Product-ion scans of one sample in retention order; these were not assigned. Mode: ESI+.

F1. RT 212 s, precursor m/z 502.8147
ProductMz: 87.041,89.059,90.065,102.067,103.037,122.043,124.082,133.084,146.090,155.099,177.111,199.124,221.139,243.144,261.134,283.174,419.225,494.785
rel_int: 10,100,7,18,23,8,14,80,7,20,67,12,15,9,13,9,9,8

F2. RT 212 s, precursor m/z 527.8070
ProductMz: 89.058,124.080,133.084,134.086,144.073,155.096,166.087,177.111,188.103,210.115,221.136,232.130,239.150,243.156,265.164,331.171,472.289,517.314
rel_int: 87,10,100,18,25,13,13,74,26,14,20,20,8,10,16,11,9,8

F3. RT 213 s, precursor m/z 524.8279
ProductMz: 80.054,87.043,89.058,133.085,144.075,155.101,166.086,177.110,188.100,199.126,210.113,221.137,243.153,265.162,309.187,516.310,523.272,524.830
rel_int: 9,9,71,100,12,10,10,37,25,21,10,41,13,13,8,16,29,9

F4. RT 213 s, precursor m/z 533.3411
ProductMz: 87.043,89.059,102.067,133.085,177.109,188.099,221.134,232.131,254.146,265.165,516.305,516.824,524.829,525.326,527.309,527.804,531.268,533.343
rel_int: 27,100,17,96,37,20,30,25,12,15,34,18,26,49,58,15,13,21

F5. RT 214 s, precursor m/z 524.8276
ProductMz: 87.043,89.058,102.066,103.037,133.085,134.090,144.075,155.097,166.088,177.111,188.100,199.124,221.138,243.152,254.142,516.311,523.278,524.829
rel_int: 14,100,18,14,92,11,17,15,17,72,9,18,32,13,10,14,26,10

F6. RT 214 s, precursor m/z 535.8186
ProductMz: 89.058,103.037,133.084,134.087,155.098,166.087,177.110,178.115,188.104,210.113,221.140,243.158,265.165,298.166,516.313,524.830,527.306,527.806
rel_int: 100,9,71,9,19,10,24,9,8,8,15,9,9,7,11,22,27,11

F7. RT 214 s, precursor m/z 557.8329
ProductMz: 89.058,133.084,144.075,177.109,188.104,210.113,221.138,232.128,254.143,276.157,298.169,546.844,547.344,549.317,549.823,555.355,555.856,557.830
rel_int: 79,100,14,37,15,17,15,16,22,17,12,39,30,52,41,22,18,80

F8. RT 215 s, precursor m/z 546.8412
ProductMz: 87.043,89.058,133.085,144.074,166.090,177.111,199.124,210.121,219.123,221.137,232.130,244.156,265.167,295.694,353.213,516.315,538.318,545.285
rel_int: 13,100,86,19,13,66,22,10,9,31,8,8,21,12,17,9,9,45

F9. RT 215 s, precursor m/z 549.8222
ProductMz: 80.054,87.044,89.057,133.084,144.074,155.098,166.089,175.094,177.111,188.103,199.122,210.116,221.137,222.142,232.126,243.146,254.131,265.161
rel_int: 9,16,100,85,15,9,16,10,55,25,12,21,28,16,17,17,11,16

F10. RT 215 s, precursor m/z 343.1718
ProductMz: 89.057,133.082,149.094,169.123,173.073,186.141,196.042,198.928,205.045,215.960,216.968,223.085,244.155,341.161,343.171
rel_int: 6,7,6,6,6,6,5,5,4,6,8,4,6,5,100

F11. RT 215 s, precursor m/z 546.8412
ProductMz: 87.042,89.058,102.067,133.084,144.075,166.090,177.111,178.113,188.104,199.124,210.112,221.138,243.150,265.163,276.157,538.331,545.287,546.845
rel_int: 11,63,9,100,17,9,55,8,13,18,9,17,15,15,9,9,33,12

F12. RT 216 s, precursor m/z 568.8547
ProductMz: 87.041,89.058,133.083,144.075,155.100,166.090,175.097,177.112,199.126,210.113,221.139,232.129,243.153,252.165,254.144,565.815,567.300,568.850
rel_int: 11,100,97,12,10,9,9,44,14,12,48,13,18,11,13,9,30,15

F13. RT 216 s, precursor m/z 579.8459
ProductMz: 89.058,133.084,144.073,177.111,188.105,210.119,237.075,239.150,243.148,255.151,353.217,568.851,569.852,571.330,571.834,577.371,577.871,579.843
rel_int: 80,87,15,55,23,15,18,17,15,20,20,22,18,75,41,26,43,100

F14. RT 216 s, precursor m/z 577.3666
ProductMz: 89.058,133.083,166.088,177.111,178.119,188.100,210.115,221.138,232.127,243.156,276.157,560.344,568.855,569.348,569.870,571.336,571.816,577.366
rel_int: 100,95,28,58,19,17,25,30,14,13,21,18,36,33,23,36,14,23

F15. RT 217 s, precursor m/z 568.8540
ProductMz: 89.058,124.080,133.084,134.085,166.091,177.111,188.103,221.137,243.154,254.143,265.168,276.153,295.691,296.191,560.350,566.328,567.296,568.849
rel_int: 100,14,88,6,16,52,9,31,8,14,15,6,10,8,13,6,37,12

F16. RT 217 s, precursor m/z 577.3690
ProductMz: 89.058,133.085,134.089,177.110,188.103,199.122,210.116,221.138,232.128,243.150,295.688,560.848,568.857,569.305,569.353,571.334,571.834,577.364
rel_int: 87,100,11,27,11,13,10,40,13,24,14,15,42,13,35,51,20,26

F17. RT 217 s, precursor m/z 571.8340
ProductMz: 80.054,89.058,124.078,133.085,166.088,175.093,177.112,178.107,199.123,210.114,221.135,232.125,243.154,254.142,265.167,276.157,560.357,568.857
rel_int: 8,100,11,69,14,9,40,7,7,17,19,10,13,13,10,6,6,16

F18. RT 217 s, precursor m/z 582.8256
ProductMz: 89.058,133.084,144.077,166.088,177.113,188.104,193.044,199.126,210.113,221.141,232.131,277.098,571.334,571.838,579.846,580.349,580.843,582.825
rel_int: 25,34,17,7,17,16,5,6,13,15,6,8,18,23,48,24,10,100

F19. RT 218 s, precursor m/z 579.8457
ProductMz: 87.043,89.058,103.037,133.085,155.098,166.088,177.111,199.128,221.137,265.162,276.153,568.852,569.355,571.333,571.838,577.371,577.862,579.845
rel_int: 17,86,15,100,17,15,64,18,43,13,13,31,21,67,33,20,18,58

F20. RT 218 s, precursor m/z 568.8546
ProductMz: 87.041,89.057,103.037,124.080,133.083,155.093,175.094,177.109,188.104,199.126,210.114,221.138,222.143,232.131,265.161,309.194,560.335,567.294
rel_int: 28,89,25,16,100,13,19,30,38,13,27,38,16,19,22,13,19,29

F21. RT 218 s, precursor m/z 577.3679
ProductMz: 87.046,89.058,103.036,133.085,166.088,177.109,178.112,188.102,193.047,221.140,243.151,254.142,560.845,568.858,569.341,571.332,575.831,577.371
rel_int: 13,100,16,67,17,41,19,10,12,12,11,10,11,22,24,19,15,13

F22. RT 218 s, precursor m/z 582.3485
ProductMz: 87.041,89.058,102.066,124.079,133.084,155.096,166.091,177.112,199.126,221.137,243.149,254.141,571.341,571.837,575.838,579.314,579.843,580.344
rel_int: 26,93,15,13,100,23,13,72,31,37,13,14,11,28,10,11,44,30

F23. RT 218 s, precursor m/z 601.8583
ProductMz: 89.058,90.062,102.065,133.085,166.090,177.110,178.108,188.101,254.140,276.151,298.170,590.868,591.370,593.352,593.847,599.377,599.886,601.855
rel_int: 79,14,18,100,25,49,14,25,21,14,20,25,16,48,25,33,26,85

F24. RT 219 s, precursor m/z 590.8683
ProductMz: 89.058,131.067,133.084,134.089,144.076,166.090,177.111,199.125,210.116,221.138,232.129,243.150,254.142,265.162,274.177,582.851,589.313,590.872
rel_int: 88,12,100,13,18,11,50,21,13,34,16,28,12,12,11,12,76,31

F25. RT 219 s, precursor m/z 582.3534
ProductMz: 80.053,87.041,89.058,124.080,131.072,133.086,134.087,155.096,177.110,199.122,221.137,243.148,254.140,265.170,283.177,571.329,576.347,580.344
rel_int: 15,11,79,15,9,100,9,36,51,13,35,21,11,15,9,15,10,13

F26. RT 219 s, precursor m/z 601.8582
ProductMz: 89.058,124.082,133.084,144.076,177.111,188.101,199.124,210.118,221.137,232.130,582.367,590.869,591.371,593.355,593.853,599.378,599.883,601.859
rel_int: 83,20,100,24,34,13,14,15,27,12,14,47,21,69,30,36,13,96

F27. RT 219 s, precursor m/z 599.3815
ProductMz: 89.058,117.090,124.080,133.085,134.087,177.112,188.103,221.137,265.172,276.153,295.691,582.355,590.868,591.372,591.865,593.344,593.849,599.382
rel_int: 73,21,14,100,15,35,18,23,13,16,21,28,41,40,19,32,16,41

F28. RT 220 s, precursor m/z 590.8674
ProductMz: 89.058,103.036,115.073,133.085,144.077,166.088,177.109,178.115,188.101,199.124,210.115,221.137,243.149,254.141,265.162,353.210,589.315,590.863
rel_int: 49,10,7,100,16,14,56,9,16,28,16,23,7,12,10,9,25,8

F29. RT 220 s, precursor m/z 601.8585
ProductMz: 89.058,102.067,103.037,133.084,144.075,155.097,177.109,210.115,221.139,232.127,276.153,590.871,591.365,593.345,593.851,599.369,599.873,601.858
rel_int: 51,10,11,100,12,9,45,13,25,10,16,22,12,38,12,26,11,38

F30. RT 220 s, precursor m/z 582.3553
ProductMz: 87.042,89.058,103.038,113.058,124.081,133.085,134.091,146.093,155.101,168.105,177.111,199.121,221.138,239.150,243.152,287.175,455.984,571.832
rel_int: 24,63,12,12,18,100,7,6,14,7,54,22,18,6,10,8,7,9

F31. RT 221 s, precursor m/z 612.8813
ProductMz: 87.044,89.058,131.067,133.084,134.087,144.073,175.093,177.109,188.100,221.134,232.128,309.186,468.245,593.324,601.337,609.350,611.322,612.882
rel_int: 16,99,15,100,18,19,11,53,17,18,11,13,28,13,11,19,39,24

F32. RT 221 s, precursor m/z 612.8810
ProductMz: 89.058,117.092,133.084,166.090,177.110,178.111,199.123,221.139,232.127,243.149,252.169,265.160,344.165,468.251,593.340,610.357,611.337,612.883
rel_int: 73,9,100,10,55,11,9,40,13,13,9,21,10,11,15,11,42,19

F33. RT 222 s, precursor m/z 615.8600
ProductMz: 89.057,102.068,124.082,133.085,175.094,177.113,185.946,221.137,229.919,232.127,243.148,245.934,246.918,327.198,353.225,419.227,612.879,613.333
rel_int: 77,12,12,100,18,50,13,17,13,28,11,20,14,11,12,12,13,13

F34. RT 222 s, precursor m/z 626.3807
ProductMz: 89.058,133.084,177.110,199.124,245.934,265.162,331.948,394.970,476.998,541.008,615.355,615.862,622.024,623.031,623.879,624.036,624.370,624.870
rel_int: 19,17,17,5,4,5,4,3,4,6,6,7,4,100,11,30,7,4

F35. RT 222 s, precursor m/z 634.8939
ProductMz: 87.042,89.057,102.068,124.077,133.085,177.111,188.097,199.123,221.130,222.132,230.153,232.130,295.699,298.166,309.189,626.381,633.336,634.891
rel_int: 13,100,13,11,67,59,12,13,18,13,15,18,16,12,18,20,63,20

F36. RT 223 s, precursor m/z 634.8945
ProductMz: 87.044,89.057,133.084,144.078,166.085,177.110,199.122,221.139,228.128,243.157,254.141,265.162,295.690,339.722,626.383,631.332,633.343,634.903
rel_int: 18,66,92,13,11,100,31,56,12,14,24,24,19,11,16,11,43,34

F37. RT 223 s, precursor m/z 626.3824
ProductMz: 89.058,133.084,177.109,199.123,221.139,227.926,245.937,265.162,267.944,331.953,393.970,394.972,540.012,541.004,542.004,622.036,623.031,624.035
rel_int: 14,21,13,4,11,4,8,5,5,5,5,4,4,11,4,7,100,30

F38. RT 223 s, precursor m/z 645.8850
ProductMz: 89.058,133.085,134.088,155.097,166.085,177.109,210.120,221.137,243.152,276.152,317.700,634.896,635.898,637.379,638.380,643.413,643.914,645.890
rel_int: 79,100,11,16,15,45,13,34,14,11,12,38,16,19,18,26,41,49

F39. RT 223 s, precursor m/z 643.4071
ProductMz: 87.043,89.058,102.067,133.083,155.099,177.110,178.117,221.139,232.126,254.146,265.165,298.170,634.897,635.397,637.370,637.869,641.882,643.411
rel_int: 22,70,21,80,22,40,19,19,18,18,18,38,35,30,36,17,28,100

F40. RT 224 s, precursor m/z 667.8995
ProductMz: 87.042,89.057,102.066,131.069,133.084,155.099,177.109,221.139,232.133,287.176,656.904,657.412,657.907,659.382,659.889,665.423,665.919,667.898
rel_int: 17,29,13,14,34,20,49,19,13,13,48,16,13,51,38,45,41,100

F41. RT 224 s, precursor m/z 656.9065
ProductMz: 87.042,89.058,131.069,133.084,155.099,166.088,177.112,188.105,221.143,237.133,243.151,252.164,274.176,295.684,648.439,653.358,655.356,656.905
rel_int: 21,67,25,100,15,14,32,22,25,13,24,13,13,13,14,14,70,15

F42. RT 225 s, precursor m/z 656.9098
ProductMz: 87.041,89.057,103.040,117.085,133.085,144.075,155.094,177.111,188.100,208.124,221.139,243.155,244.124,265.168,298.156,653.881,655.369,656.908
rel_int: 25,89,44,18,100,21,22,64,21,14,40,29,15,23,26,15,84,28

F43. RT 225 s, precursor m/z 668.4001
ProductMz: 80.051,89.058,124.079,133.085,155.095,166.090,177.111,210.116,221.139,254.139,657.425,657.916,659.380,659.884,660.393,665.419,665.930,668.397
rel_int: 12,45,16,100,11,11,46,14,28,12,16,29,15,21,14,47,27,50

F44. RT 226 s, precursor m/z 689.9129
ProductMz: 89.058,131.069,133.085,144.073,166.091,177.109,195.107,199.131,221.141,232.130,252.158,276.154,678.909,679.426,681.399,687.435,687.938,689.914
rel_int: 80,11,94,14,12,22,12,11,19,26,14,19,29,15,15,41,33,100

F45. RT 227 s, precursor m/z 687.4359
ProductMz: 80.054,87.041,89.058,107.047,133.087,134.088,143.070,144.076,147.113,177.112,221.130,314.149,409.999,517.060,555.235,670.407,678.919,687.434
rel_int: 13,23,100,14,61,15,18,25,13,26,20,13,15,14,13,20,54,54

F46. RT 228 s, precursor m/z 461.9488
ProductMz: 79.974,80.052,89.058,90.061,102.067,124.081,133.085,144.076,146.092,155.098,166.090,177.110,199.125,221.133,243.151,265.166,283.160,459.223
rel_int: 9,26,58,22,28,10,100,13,24,29,12,20,12,15,13,11,9,10

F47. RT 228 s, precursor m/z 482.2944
ProductMz: 89.058,102.066,124.080,133.084,135.841,144.077,146.088,166.088,168.104,177.110,185.117,199.124,215.124,221.137,232.126,254.139,309.180,371.073
rel_int: 100,21,10,44,9,26,8,28,10,29,12,15,13,41,9,10,10,9

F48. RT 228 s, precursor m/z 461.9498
ProductMz: 87.043,89.058,102.067,111.076,115.073,124.079,133.083,146.089,155.098,168.106,177.111,199.088,199.123,221.134,399.196,447.848,459.228,460.256
rel_int: 40,100,30,11,12,47,95,24,16,12,67,13,24,11,11,11,11,12

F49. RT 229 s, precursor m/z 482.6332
ProductMz: 87.044,89.058,102.066,124.078,133.084,144.075,146.095,155.099,168.105,177.110,185.117,188.103,210.115,215.126,221.136,232.123,243.146,421.254
rel_int: 14,90,20,25,100,23,17,13,10,52,10,15,12,18,20,10,11,11

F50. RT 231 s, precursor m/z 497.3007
ProductMz: 80.053,87.042,89.058,103.037,133.084,134.087,144.075,155.097,177.109,210.115,215.127,216.131,254.133,303.175,304.184,305.159,479.285,480.285
rel_int: 26,19,100,15,83,20,17,13,60,16,78,19,14,19,16,14,56,14

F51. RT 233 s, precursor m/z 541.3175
ProductMz: 89.058,133.083,144.075,166.089,177.109,188.100,197.116,210.118,215.127,221.139,232.126,254.140,259.148,347.199,523.313,524.311,535.637,535.998
rel_int: 27,41,10,18,30,11,13,17,100,14,16,8,21,12,30,10,7,7

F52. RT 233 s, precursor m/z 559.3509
ProductMz: 89.058,125.094,133.086,177.110,197.119,215.126,216.128,243.150,259.150,303.181,304.180,347.204,523.311,541.318,542.330,557.315,557.647,559.352
rel_int: 5,5,5,7,4,100,6,4,9,10,5,5,13,13,5,3,8,13

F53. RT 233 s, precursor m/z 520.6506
ProductMz: 80.052,87.042,89.058,102.068,124.081,131.068,133.084,134.086,142.090,146.090,155.098,166.088,175.097,177.112,178.114,199.123,210.117,451.013
rel_int: 14,20,100,19,31,9,99,14,9,12,33,15,15,55,11,11,12,10

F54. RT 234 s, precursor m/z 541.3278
ProductMz: 87.042,89.058,102.066,124.078,133.084,134.089,146.093,155.098,166.091,177.110,199.123,215.125,216.131,221.134,259.154,347.214,523.307,524.317
rel_int: 17,41,14,11,63,17,9,25,18,34,22,100,14,22,16,10,29,11

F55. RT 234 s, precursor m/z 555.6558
ProductMz: 80.052,87.042,89.058,124.080,133.084,155.096,177.108,188.102,215.127,216.132,232.128,259.152,276.156,303.177,347.203,523.311,524.311,541.324
rel_int: 13,7,51,17,39,13,13,9,100,14,9,13,8,17,11,29,9,27

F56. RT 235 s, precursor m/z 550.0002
ProductMz: 80.053,87.040,89.058,102.067,103.038,124.078,133.085,144.075,155.099,166.091,177.111,199.125,221.135,232.131,243.149,265.162,349.175,547.298
rel_int: 19,17,100,16,17,24,91,31,67,15,75,29,23,24,13,15,12,13

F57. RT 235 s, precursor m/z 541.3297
ProductMz: 80.054,89.058,113.057,117.088,133.084,144.077,166.091,177.111,199.124,210.116,215.128,216.127,241.145,303.174,347.203,523.313,524.312,533.619
rel_int: 11,84,10,10,56,10,12,37,9,10,100,18,16,9,13,30,13,9

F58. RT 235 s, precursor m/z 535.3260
ProductMz: 80.053,87.042,89.058,102.065,124.078,133.084,166.094,169.125,177.110,185.117,194.009,215.114,221.135,283.167,301.839,303.195,371.241,533.264
rel_int: 22,19,100,15,20,90,10,9,52,11,12,10,22,15,10,10,9,26

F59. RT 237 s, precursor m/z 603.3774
ProductMz: 89.059,133.083,177.113,189.112,197.110,215.127,216.129,217.134,259.153,303.179,304.180,347.204,567.331,568.339,585.347,586.358,601.337,603.381
rel_int: 7,9,4,5,6,100,14,3,18,13,4,6,14,4,15,7,7,15

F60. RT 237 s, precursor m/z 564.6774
ProductMz: 89.058,103.037,124.078,133.083,146.096,155.103,164.105,168.105,175.088,177.113,187.041,188.100,199.122,221.138,234.148,243.150,486.787,562.277
rel_int: 98,10,17,100,10,23,13,35,14,95,10,20,37,49,10,18,12,10

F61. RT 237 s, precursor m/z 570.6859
ProductMz: 87.044,89.058,102.064,103.037,124.079,133.084,144.072,155.096,177.111,188.101,215.126,221.138,224.931,243.149,276.148,287.174,555.308,568.680
rel_int: 16,85,18,14,38,100,13,16,42,14,39,26,11,16,12,12,12,12

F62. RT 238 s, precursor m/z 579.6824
ProductMz: 87.041,89.057,117.093,133.084,144.073,155.098,175.094,177.111,199.126,226.118,243.154,265.167,276.151,285.861,287.172,437.737,519.287,577.278
rel_int: 22,93,18,83,18,44,28,100,27,15,14,16,17,14,18,15,16,41

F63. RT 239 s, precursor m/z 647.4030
ProductMz: 89.057,133.086,189.113,197.111,215.127,216.129,241.137,259.151,260.161,303.178,347.203,391.235,435.261,463.267,611.361,612.367,629.377,647.405
rel_int: 11,11,2,3,100,13,6,23,2,12,5,4,3,3,8,6,9,17

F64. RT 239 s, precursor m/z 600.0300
ProductMz: 89.058,102.067,133.084,144.076,155.094,166.089,175.097,177.113,215.127,216.129,221.134,259.153,265.164,298.174,303.176,353.220,569.316,592.348
rel_int: 72,11,28,10,8,12,13,31,100,12,13,11,14,8,12,12,11,10

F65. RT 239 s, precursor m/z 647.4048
ProductMz: 89.060,105.068,125.093,133.085,177.111,197.115,215.127,216.130,241.140,259.150,303.179,347.209,415.261,611.365,612.374,629.381,644.000,647.404
rel_int: 10,3,6,10,6,8,100,9,7,20,22,7,3,8,5,15,5,27

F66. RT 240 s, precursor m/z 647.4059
ProductMz: 89.058,117.089,125.094,133.084,177.115,215.125,216.132,259.148,303.180,348.211,606.354,611.368,629.368,644.029,644.388,645.027,645.363,647.409
rel_int: 24,7,8,13,10,100,7,13,22,6,5,12,7,5,6,9,12,31

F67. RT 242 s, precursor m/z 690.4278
ProductMz: 89.058,125.097,133.085,177.109,197.112,215.126,216.129,241.140,259.152,303.179,347.203,391.234,417.261,655.394,673.404,674.401,688.906,690.429
rel_int: 8,3,7,3,4,68,8,6,10,10,4,4,3,5,10,5,3,100

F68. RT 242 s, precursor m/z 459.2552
ProductMz: 89.058,124.079,133.081,150.089,226.096,226.818,233.003,242.135,256.938,321.955,334.190,340.209,363.178,401.099,422.966,437.226,441.145,459.257
rel_int: 8,3,3,3,4,3,5,3,3,4,3,3,4,3,3,3,3,100

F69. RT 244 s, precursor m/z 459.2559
ProductMz: 119.089,131.087,133.087,163.930,174.117,183.060,199.133,205.058,237.143,256.056,264.965,298.183,392.843,427.175,441.842,443.229,446.114,459.258
rel_int: 4,5,5,5,5,3,7,4,5,4,4,4,4,3,3,4,4,100

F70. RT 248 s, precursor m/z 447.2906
ProductMz: 97.099,141.084,143.108,147.117,149.024,173.098,193.043,237.072,258.146,299.144,356.951,361.702,427.247,428.314,429.323,444.723,445.315,447.292
rel_int: 2,3,2,3,5,3,3,3,2,4,2,3,3,6,3,2,3,100

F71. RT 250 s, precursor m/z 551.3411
ProductMz: 103.034,131.066,133.091,199.130,200.123,215.113,246.870,272.092,285.160,287.164,300.191,323.844,331.208,433.178,450.893,503.989,548.318,549.322
rel_int: 7,7,8,100,11,6,6,7,6,6,6,6,9,9,6,6,40,8

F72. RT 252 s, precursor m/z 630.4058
ProductMz: 89.058,102.069,124.084,133.084,166.091,168.109,177.115,185.102,195.084,199.131,200.134,221.138,229.142,483.905,595.392,596.368,627.276,630.410
rel_int: 19,4,4,21,7,4,6,4,4,100,9,5,5,5,5,5,4,52

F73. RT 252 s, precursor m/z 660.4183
ProductMz: 89.058,131.069,133.083,143.089,188.102,219.129,229.143,273.168,324.171,325.159,342.223,361.132,456.754,554.978,643.385,657.323,658.469,660.425
rel_int: 16,15,41,12,17,11,96,13,12,11,17,12,13,13,20,12,20,100

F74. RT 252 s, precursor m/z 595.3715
ProductMz: 89.059,90.063,124.080,146.100,177.111,199.131,200.133,272.833,275.178,287.170,287.203,324.181,409.186,464.312,467.230,592.337,593.339,595.380
rel_int: 10,6,11,7,13,100,10,7,7,7,6,6,7,6,7,66,22,14

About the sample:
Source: Homo sapiens
Instrument: maXis
Study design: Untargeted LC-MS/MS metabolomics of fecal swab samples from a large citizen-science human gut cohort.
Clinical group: healthy
Extract: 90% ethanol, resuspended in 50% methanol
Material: feces
Dataset: AmericanGut3K dataset
Accession: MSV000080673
